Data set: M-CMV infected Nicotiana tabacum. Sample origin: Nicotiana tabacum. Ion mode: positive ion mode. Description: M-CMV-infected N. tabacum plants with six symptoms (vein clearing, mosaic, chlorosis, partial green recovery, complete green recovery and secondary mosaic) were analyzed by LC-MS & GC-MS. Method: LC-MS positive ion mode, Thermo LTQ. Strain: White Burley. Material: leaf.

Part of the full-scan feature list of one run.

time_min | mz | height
3.99 | 214.3 | 1.1e4
4.00 | 604.1 | 6.2e4
4.00 | 602.2 | 3.1e4
4.00 | 401.2 | 1.6e4
4.00 | 522.4 | 1.5e4
4.00 | 926.0 | 1.5e4
4.00 | 528.2 | 1.4e4
4.00 | 402.2 | 1.4e4
4.00 | 404.3 | 1.2e4
4.00 | 262.2 | 1.2e4
4.00 | 388.2 | 1.1e4
4.00 | 323.2 | 2.6e4
4.00 | 317.1 | 1.8e4
4.00 | 619.9 | 1.7e4
4.00 | 527.5 | 1.2e4
4.01 | 290.0 | 2.3e4
4.01 | 289.3 | 1.2e4
4.02 | 282.1 | 3.6e4
4.02 | 366.2 | 1.4e4
4.02 | 474.1 | 1.4e4
4.02 | 511.4 | 1.4e4
4.02 | 291.2 | 1.2e4
4.03 | 225.2 | 5.7e4
4.03 | 224.1 | 5.2e4
4.03 | 287.0 | 4.1e4
4.03 | 308.2 | 3.8e4
4.03 | 346.1 | 3.7e4
4.03 | 247.2 | 3.1e4
4.03 | 246.1 | 2.7e4
4.03 | 313.3 | 2.0e4
4.03 | 469.3 | 1.5e4
4.03 | 903.6 | 1.4e4
4.04 | 147.1 | 2.9e4
4.04 | 246.2 | 2.8e4
4.04 | 221.2 | 1.9e4
4.04 | 230.2 | 1.5e4
4.04 | 89.1 | 1.4e4
4.04 | 297.0 | 1.3e4
4.04 | 390.5 | 1.3e4
4.04 | 328.2 | 1.1e4
